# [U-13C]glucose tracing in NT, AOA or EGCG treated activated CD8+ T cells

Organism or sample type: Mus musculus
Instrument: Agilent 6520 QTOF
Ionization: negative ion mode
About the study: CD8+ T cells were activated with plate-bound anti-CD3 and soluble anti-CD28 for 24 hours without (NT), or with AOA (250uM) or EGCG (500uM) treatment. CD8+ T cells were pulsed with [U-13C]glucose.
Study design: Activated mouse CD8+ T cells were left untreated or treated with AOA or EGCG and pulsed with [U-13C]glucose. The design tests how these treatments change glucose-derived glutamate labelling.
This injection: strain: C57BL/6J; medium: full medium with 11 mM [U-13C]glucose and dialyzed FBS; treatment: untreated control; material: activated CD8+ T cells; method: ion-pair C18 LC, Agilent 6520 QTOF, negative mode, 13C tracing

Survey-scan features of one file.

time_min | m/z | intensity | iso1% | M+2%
1.69 | 180.990 | 1.1e4 | - | -
1.70 | 241.008 | 5.4e3 | - | -
1.70 | 225.015 | 1.1e4 | 9 | -
1.70 | 127.001 | 7.2e3 | - | -
1.70 | 90.018 | 6.0e3 | - | -
1.70 | 92.995 | 5.8e3 | - | -
1.70 | 159.011 | 4.9e3 | - | -
1.71 | 209.003 | 7.1e3 | 8 | -
1.72 | 226.994 | 2.0e4 | 7 | -
1.75 | 269.139 | 7.3e3 | 17 | -
1.75 | 176.998 | 7.9e3 | 6 | -
1.76 | 194.988 | 3.2e4 | 5 | -
1.76 | 130.992 | 1.8e4 | - | -
1.77 | 131.070 | 7.2e3 | 7 | -
1.77 | 197.807 | 5.3e3 | - | -
1.78 | 168.990 | 5.1e3 | - | -
1.78 | 143.034 | 1.0e4 | 9 | -
1.79 | 112.986 | 3.3e5 | 2 | 1
1.79 | 68.995 | 7.7e4 | 1 | -
1.79 | 165.019 | 4.6e4 | 9 | 2
1.80 | 149.994 | 4.5e4 | 6 | -
1.80 | 248.973 | 2.1e5 | 3 | -
1.80 | 192.049 | 8.5e4 | 12 | 5
1.80 | 333.092 | 7.4e4 | - | -
1.80 | 289.102 | 3.5e4 | 18 | -
1.80 | 335.089 | 5.2e3 | - | -
1.80 | 401.085 | 5.0e3 | - | -
1.81 | 103.040 | 1.1e4 | - | -
1.81 | 315.003 | 5.0e3 | - | -
1.81 | 276.995 | 9.3e3 | - | -
1.81 | 244.993 | 8.4e3 | - | -
1.81 | 326.997 | 7.6e3 | - | -
1.81 | 304.996 | 6.9e3 | - | -
1.81 | 247.002 | 6.7e3 | - | -
1.81 | 299.013 | 6.7e3 | - | -
1.81 | 291.002 | 6.6e3 | - | -
1.81 | 341.003 | 6.4e3 | - | -
1.81 | 182.994 | 6.1e3 | - | -
1.81 | 242.992 | 6.1e3 | - | -
1.81 | 139.002 | 5.9e3 | - | -
1.81 | 401.004 | 5.8e3 | - | -
1.81 | 257.002 | 5.8e3 | - | -
1.81 | 319.000 | 5.8e3 | - | -
1.81 | 323.001 | 5.7e3 | - | -
1.81 | 356.999 | 5.6e3 | - | -
1.81 | 262.997 | 5.6e3 | - | -
1.81 | 397.002 | 5.6e3 | - | -
1.81 | 384.999 | 5.6e3 | - | -
1.81 | 345.003 | 5.5e3 | - | -
1.81 | 347.001 | 5.4e3 | - | -
1.81 | 329.004 | 5.4e3 | - | -
1.81 | 379.004 | 5.3e3 | - | -
1.81 | 354.999 | 5.3e3 | - | -
1.81 | 423.007 | 5.2e3 | - | -
1.81 | 301.002 | 5.2e3 | - | -
1.81 | 429.005 | 5.1e3 | - | -
1.81 | 383.006 | 5.1e3 | - | -
1.81 | 435.003 | 4.9e3 | - | -
1.81 | 433.007 | 4.8e3 | - | -
1.81 | 387.003 | 4.8e3 | - | -
1.81 | 313.006 | 4.8e3 | - | -
1.81 | 411.008 | 4.8e3 | - | -
1.81 | 441.011 | 4.8e3 | - | -
1.81 | 287.000 | 4.7e3 | - | -
1.81 | 395.010 | 4.7e3 | - | -
1.82 | 321.211 | 3.2e4 | 17 | -
1.82 | 115.004 | 2.2e4 | 15 | -
1.82 | 226.996 | 9.7e3 | - | -
1.82 | 481.011 | 8.6e3 | - | -
1.82 | 285.001 | 8.5e3 | - | -
1.82 | 399.010 | 8.2e3 | - | -
1.82 | 431.015 | 8.1e3 | - | -
1.82 | 334.999 | 7.9e3 | - | -
1.82 | 463.019 | 7.9e3 | - | -
1.82 | 513.017 | 7.9e3 | 16 | 54
1.82 | 449.008 | 7.9e3 | 15 | 56
1.82 | 531.009 | 7.8e3 | 20 | 50
1.82 | 349.011 | 7.4e3 | 14 | -
1.82 | 367.004 | 7.0e3 | 18 | -
1.82 | 545.020 | 6.9e3 | 23 | 61
1.82 | 527.022 | 6.8e3 | - | -
1.82 | 495.020 | 6.6e3 | - | -
1.82 | 563.016 | 6.6e3 | - | -
1.82 | 302.996 | 6.4e3 | - | -
1.82 | 417.003 | 6.3e3 | - | -
1.82 | 252.996 | 6.3e3 | - | -
1.82 | 595.019 | 6.2e3 | - | -
1.82 | 499.007 | 6.2e3 | - | -
1.82 | 231.001 | 6.1e3 | - | -
1.82 | 445.019 | 6.0e3 | - | -
1.82 | 477.023 | 5.7e3 | - | -
1.82 | 509.022 | 5.7e3 | - | -
1.82 | 577.023 | 5.6e3 | 27 | 63
1.82 | 645.021 | 5.6e3 | 22 | 57
1.82 | 461.009 | 5.5e3 | - | -
1.82 | 467.005 | 5.5e3 | - | -
1.82 | 559.025 | 5.3e3 | - | -
1.82 | 609.025 | 5.2e3 | - | -
1.82 | 491.018 | 5.2e3 | - | -
1.82 | 541.026 | 5.1e3 | - | -
1.82 | 363.014 | 5.0e3 | - | -
1.82 | 447.011 | 4.9e3 | - | -
1.82 | 352.999 | 4.9e3 | - | -
1.82 | 365.004 | 4.8e3 | - | -
1.82 | 479.009 | 4.8e3 | - | -
1.82 | 561.014 | 4.8e3 | - | -
1.82 | 525.018 | 4.8e3 | - | -
1.82 | 443.014 | 4.8e3 | - | -
1.82 | 587.022 | 4.8e3 | - | -
1.82 | 507.016 | 4.7e3 | - | -
1.82 | 427.013 | 4.7e3 | - | -
1.82 | 459.019 | 4.7e3 | - | -
1.82 | 465.010 | 4.7e3 | - | -
1.82 | 493.012 | 4.7e3 | - | -
1.82 | 265.149 | 7.2e5 | 14 | 6
1.82 | 293.181 | 2.8e5 | 16 | -
1.82 | 279.164 | 1.5e5 | 14 | 5
1.82 | 309.176 | 1.1e5 | 15 | -
1.82 | 307.195 | 1.1e5 | 17 | -
1.82 | 337.206 | 7.0e4 | 17 | -
1.82 | 353.206 | 6.6e4 | 17 | -
1.82 | 381.239 | 4.9e4 | 19 | -
1.82 | 395.257 | 4.3e4 | 23 | -
1.82 | 351.222 | 4.0e4 | 19 | -
1.82 | 367.222 | 2.9e4 | 23 | -
1.82 | 409.275 | 2.3e4 | 26 | -
1.82 | 425.262 | 1.7e4 | 23 | -
1.82 | 411.249 | 1.1e4 | 27 | -
1.82 | 439.275 | 1.0e4 | - | -
1.82 | 324.194 | 7.9e3 | - | -
1.82 | 479.350 | 6.5e3 | - | -
1.82 | 118.017 | 6.4e3 | - | -
1.82 | 627.025 | 5.9e3 | 25 | 56
1.82 | 185.007 | 5.7e3 | - | -
1.82 | 613.018 | 5.5e3 | - | -
1.82 | 131.032 | 4.7e3 | - | -
1.83 | 325.186 | 6.5e5 | 21 | 7
1.83 | 339.202 | 4.3e5 | 22 | 7
1.83 | 117.018 | 2.9e4 | - | -
1.83 | 187.008 | 2.4e4 | - | -
1.83 | 441.255 | 8.8e3 | 28 | 15
1.83 | 135.971 | 6.0e3 | - | -
1.83 | 469.286 | 5.0e3 | - | -
1.83 | 311.170 | 4.9e5 | 19 | 6
1.83 | 297.154 | 1.1e5 | 18 | 6
1.83 | 162.983 | 1.3e4 | - | -
1.83 | 118.993 | 1.2e4 | - | -
1.83 | 177.000 | 8.3e3 | - | -
1.83 | 270.026 | 6.1e3 | - | -
1.83 | 144.992 | 2.9e4 | - | -
1.83 | 283.112 | 2.6e4 | 17 | -
1.84 | 129.019 | 2.1e4 | - | -
1.87 | 112.986 | 1.4e6 | 2 | -
1.87 | 226.979 | 4.6e4 | 5 | -
1.87 | 68.996 | 3.1e5 | 1 | -
1.89 | 126.904 | 4.7e3 | - | -
1.89 | 249.153 | 4.9e3 | 18 | -
1.89 | 100.961 | 1.2e5 | - | -
1.89 | 115.002 | 2.1e4 | - | -
1.89 | 267.091 | 7.3e3 | 13 | -
1.90 | 145.011 | 5.7e3 | - | -
1.90 | 269.131 | 4.9e3 | 14 | -
1.90 | 139.007 | 8.4e3 | 7 | -
1.90 | 371.058 | 6.0e3 | 25 | -
1.91 | 301.121 | 4.9e3 | 17 | -
1.93 | 188.038 | 1.9e4 | 13 | 5
1.99 | 218.103 | 3.1e4 | 10 | -
2.03 | 115.003 | 3.2e4 | 14 | -
2.03 | 281.099 | 1.6e4 | - | -
2.03 | 117.010 | 1.4e4 | - | -
2.03 | 118.013 | 8.1e3 | - | -
2.18 | 61.988 | 1.1e4 | - | -
2.21 | 100.960 | 1.5e4 | - | -
2.28 | 115.002 | 8.3e3 | 6 | -
2.36 | 175.015 | 6.2e3 | - | -
2.37 | 117.019 | 1.1e4 | - | -
2.47 | 182.989 | 4.9e3 | - | -
2.73 | 353.048 | 9.8e3 | - | -
2.95 | 145.011 | 1.5e4 | - | -
2.96 | 101.024 | 4.9e3 | - | -
2.98 | 248.973 | 3.6e4 | - | -
3.02 | 296.986 | 6.5e3 | - | -
3.05 | 149.994 | 1.3e4 | 11 | -
3.16 | 360.178 | 5.3e3 | - | -
3.30 | 259.002 | 4.8e3 | - | -
3.34 | 244.993 | 4.8e3 | - | -
3.38 | 226.994 | 7.5e3 | - | -
3.39 | 194.990 | 8.0e3 | - | -
3.39 | 130.993 | 6.5e3 | - | -
3.41 | 176.999 | 5.5e3 | - | -
3.44 | 145.005 | 1.3e4 | - | -
3.48 | 133.050 | 1.9e4 | - | -
3.58 | 119.034 | 8.1e3 | 8 | -
3.58 | 218.103 | 2.6e4 | - | -
3.62 | 307.112 | 8.5e3 | 22 | -
3.68 | 68.996 | 1.7e5 | - | -
3.68 | 339.200 | 7.2e3 | 24 | 9
3.68 | 112.986 | 7.0e5 | 2 | -
3.69 | 226.985 | 1.1e4 | 8 | -
3.69 | 325.185 | 1.5e4 | 22 | -
3.71 | 311.169 | 1.5e4 | 20 | 8
3.72 | 297.153 | 5.6e3 | 22 | 12
3.74 | 257.078 | 2.8e4 | - | -
3.75 | 128.035 | 4.4e5 | 6 | 1
3.77 | 247.063 | 1.5e4 | 19 | -
3.82 | 61.988 | 1.5e4 | - | -
3.85 | 100.961 | 5.6e4 | - | -
3.87 | 147.029 | 3.2e4 | - | -
3.90 | 447.135 | 1.2e4 | - | -
3.90 | 235.054 | 5.9e3 | - | -
3.91 | 233.047 | 1.1e4 | - | -
4.02 | 278.034 | 6.3e3 | - | -
4.03 | 371.061 | 1.2e4 | 23 | -
4.03 | 275.022 | 8.9e3 | - | -
4.03 | 277.029 | 8.4e3 | - | -
4.03 | 279.036 | 4.7e3 | - | -
4.07 | 188.039 | 7.7e3 | 13 | -
4.13 | 175.016 | 4.0e4 | 22 | -
4.13 | 173.009 | 1.1e4 | - | -
4.13 | 130.022 | 1.1e4 | - | -
4.13 | 178.026 | 9.5e3 | - | -
4.14 | 353.049 | 3.0e4 | 23 | 8
4.14 | 177.022 | 1.8e4 | - | -
4.14 | 132.029 | 6.5e3 | - | -
4.15 | 133.014 | 1.5e5 | 16 | -
4.15 | 135.021 | 6.2e4 | - | -
4.15 | 136.024 | 3.5e4 | - | -
4.15 | 137.027 | 1.4e4 | - | -
4.15 | 115.003 | 1.0e4 | 16 | -
4.17 | 113.989 | 7.3e3 | - | -
4.18 | 112.986 | 3.0e5 | - | -
4.21 | 174.040 | 4.7e3 | - | -
4.22 | 447.135 | 1.3e5 | 20 | 5
4.22 | 68.996 | 7.4e4 | - | -
4.30 | 229.038 | 5.5e3 | - | -
4.31 | 273.127 | 1.7e4 | - | -
4.32 | 273.629 | 5.0e3 | - | -
4.36 | 185.011 | 6.1e3 | - | -
4.40 | 140.986 | 6.5e3 | - | -
4.45 | 375.604 | 7.1e3 | - | -
4.45 | 270.947 | 5.6e3 | - | -
4.45 | 373.606 | 5.1e3 | - | -
4.46 | 272.945 | 5.6e3 | 9 | -
4.57 | 568.361 | 2.0e4 | 33 | 12
4.58 | 498.288 | 8.1e3 | 33 | 33
4.59 | 566.345 | 1.9e4 | 32 | -
4.62 | 543.340 | 8.1e3 | 30 | 10
4.62 | 540.330 | 4.4e4 | 28 | 7
4.66 | 480.309 | 5.3e3 | 44 | 16
4.67 | 568.361 | 1.8e4 | 36 | 9
4.68 | 566.345 | 1.9e4 | 31 | -
4.71 | 540.330 | 4.6e4 | 27 | 6
4.72 | 543.339 | 8.1e3 | 27 | 12
4.75 | 149.045 | 1.5e4 | - | -
4.79 | 966.001 | 5.4e3 | - | -
4.83 | 248.079 | 5.8e3 | - | -
4.85 | 1033.988 | 5.2e3 | - | -
4.85 | 362.072 | 5.0e3 | - | -
4.87 | 135.030 | 7.2e3 | - | -
5.00 | 265.047 | 9.1e3 | 11 | -
5.02 | 139.043 | 6.7e3 | - | -
5.03 | 524.248 | 7.6e3 | - | -
5.07 | 524.243 | 9.1e3 | 38 | 70
5.10 | 289.069 | 1.3e4 | - | -
5.10 | 271.056 | 5.9e3 | 15 | 10
5.11 | 248.080 | 7.9e3 | 31 | -
5.11 | 243.061 | 5.1e3 | 19 | -
5.13 | 157.036 | 1.7e4 | 11 | -
5.17 | 130.087 | 1.2e4 | 8 | -
5.18 | 168.066 | 6.0e3 | - | -
5.18 | 204.038 | 5.8e3 | 15 | 29
5.19 | 124.991 | 3.8e4 | 3 | 5
5.20 | 196.074 | 1.0e4 | - | -
5.26 | 160.842 | 1.3e4 | - | -
5.27 | 162.839 | 1.3e4 | - | -
5.33 | 622.302 | 9.7e3 | 31 | 20
5.33 | 619.292 | 6.0e3 | 34 | 23
5.36 | 179.056 | 1.8e4 | 10 | -
5.36 | 193.026 | 7.9e3 | - | -
5.36 | 191.020 | 5.1e3 | 22 | -
5.37 | 955.977 | 8.0e3 | 24 | -
5.39 | 622.301 | 5.8e3 | - | -
5.43 | 201.802 | 4.8e3 | - | -
5.44 | 197.808 | 4.3e4 | - | -
5.44 | 195.811 | 3.3e4 | - | -
5.44 | 199.805 | 2.1e4 | 3 | -
5.52 | 478.568 | 6.4e3 | - | -
5.52 | 186.829 | 6.2e3 | - | -
5.52 | 182.835 | 1.2e4 | - | -
5.53 | 332.699 | 3.9e4 | - | -
5.53 | 256.768 | 2.0e4 | - | -
5.53 | 484.560 | 1.4e4 | - | -
5.53 | 630.429 | 1.3e4 | - | -
5.53 | 632.426 | 1.3e4 | - | -
5.53 | 706.360 | 1.2e4 | - | -
5.53 | 704.362 | 1.1e4 | - | -
5.53 | 634.424 | 8.6e3 | - | -
5.53 | 1000.095 | 7.2e3 | - | -
5.53 | 486.557 | 7.1e3 | - | -
5.53 | 930.157 | 4.7e3 | 35 | 78
5.53 | 334.696 | 3.2e4 | - | -
5.53 | 112.896 | 2.9e4 | - | -
5.53 | 260.763 | 1.9e4 | - | -
5.53 | 480.565 | 1.7e4 | - | -
5.53 | 556.496 | 1.7e4 | - | -
5.53 | 408.629 | 1.6e4 | - | -
5.53 | 558.493 | 1.4e4 | - | -
5.53 | 184.832 | 1.4e4 | - | -
5.53 | 554.498 | 1.2e4 | - | -
5.53 | 778.295 | 1.1e4 | 26 | -
5.53 | 410.626 | 9.0e3 | - | -
5.53 | 708.357 | 9.0e3 | - | -
5.53 | 1008.086 | 8.5e3 | 10 | 49
5.53 | 560.491 | 7.9e3 | - | -
5.53 | 784.289 | 7.4e3 | 14 | 50
5.53 | 404.634 | 6.8e3 | - | -
5.53 | 702.364 | 5.9e3 | - | -
5.53 | 776.298 | 5.0e3 | 22 | -
5.54 | 108.902 | 1.9e5 | - | -
5.54 | 110.899 | 1.4e5 | - | -
5.54 | 258.766 | 3.1e4 | - | -
5.54 | 482.562 | 2.1e4 | - | -
5.54 | 330.701 | 2.0e4 | - | -
5.54 | 406.632 | 1.5e4 | - | -
5.54 | 1004.090 | 1.4e4 | 15 | 88
5.54 | 780.293 | 1.4e4 | 24 | 84
5.54 | 336.693 | 1.3e4 | - | -
5.54 | 1002.093 | 1.2e4 | 17 | -
5.54 | 628.431 | 9.0e3 | - | -
5.54 | 856.224 | 6.0e3 | 12 | 78
5.54 | 262.760 | 6.0e3 | - | -
5.54 | 1227.890 | 4.9e3 | 22 | 88
5.54 | 710.355 | 4.7e3 | - | -
5.54 | 854.227 | 6.3e3 | - | -
5.56 | 197.808 | 5.2e3 | - | -
5.61 | 118.931 | 7.8e3 | - | -
5.75 | 199.805 | 1.7e4 | - | -
5.77 | 197.808 | 3.4e4 | - | -
5.78 | 195.811 | 2.7e4 | - | -
5.79 | 160.842 | 1.1e4 | - | -
5.80 | 162.839 | 1.0e4 | - | -
5.81 | 112.986 | 1.1e5 | 3 | -
5.81 | 68.996 | 2.7e4 | 2 | -
5.82 | 955.978 | 8.4e3 | - | -
5.87 | 324.764 | 1.5e4 | - | -
5.88 | 736.468 | 1.1e4 | - | -
5.88 | 734.471 | 8.2e3 | - | -
5.88 | 910.347 | 6.1e3 | - | -
5.89 | 850.390 | 6.5e3 | 37 | -
5.89 | 384.720 | 1.8e4 | - | -
5.89 | 382.723 | 8.0e3 | - | -
5.89 | 914.343 | 5.1e3 | - | -
5.89 | 620.550 | 2.0e4 | 21 | -
5.89 | 616.556 | 1.0e4 | 34 | -
5.89 | 968.305 | 6.7e3 | 36 | -
5.89 | 619.552 | 5.9e3 | - | -
5.89 | 1032.258 | 5.4e3 | - | -
5.89 | 624.551 | 5.2e3 | - | -
5.90 | 150.887 | 3.3e4 | - | -
5.90 | 558.597 | 1.5e4 | - | -
5.90 | 270.799 | 5.2e4 | - | -
5.90 | 502.635 | 2.5e4 | 3 | 73
5.90 | 446.673 | 1.6e4 | - | -
5.90 | 212.840 | 1.2e4 | - | -
5.90 | 564.588 | 1.1e4 | - | -
5.90 | 388.714 | 9.2e3 | - | -
5.90 | 738.466 | 8.4e3 | - | -
5.90 | 440.681 | 8.3e3 | - | -
5.90 | 970.302 | 8.2e3 | 30 | 95
5.90 | 674.515 | 6.6e3 | 35 | -
5.91 | 268.802 | 8.0e4 | - | -
5.91 | 94.925 | 5.4e4 | - | -
5.91 | 152.884 | 3.2e4 | - | -
5.91 | 210.843 | 2.5e4 | - | -
5.91 | 560.594 | 2.2e4 | - | -
5.91 | 618.553 | 2.0e4 | - | -
5.91 | 208.845 | 2.0e4 | - | -
5.91 | 794.428 | 1.9e4 | 22 | 90
5.91 | 500.638 | 1.9e4 | - | -
5.91 | 386.717 | 1.8e4 | - | -
5.91 | 96.922 | 1.6e4 | - | -
5.91 | 678.509 | 1.5e4 | 24 | 74
5.91 | 792.431 | 1.4e4 | - | -
5.91 | 798.424 | 1.1e4 | 16 | -
5.91 | 506.629 | 8.9e3 | - | -
5.91 | 498.641 | 6.5e3 | - | -
5.91 | 649.531 | 6.0e3 | - | -
5.91 | 648.533 | 6.0e3 | - | -
5.91 | 790.433 | 5.9e3 | 23 | -
5.91 | 650.531 | 5.1e3 | - | -
5.91 | 92.928 | 8.6e4 | - | -
5.91 | 266.805 | 4.9e4 | - | -
5.91 | 326.761 | 3.1e4 | - | -
5.91 | 444.676 | 2.5e4 | - | -
5.91 | 562.591 | 1.8e4 | - | -
5.91 | 622.548 | 1.2e4 | - | -
5.91 | 1028.262 | 8.1e3 | 28 | 94
5.91 | 1026.264 | 5.9e3 | - | -
5.91 | 328.758 | 2.6e4 | - | -
5.91 | 442.679 | 2.2e4 | - | -
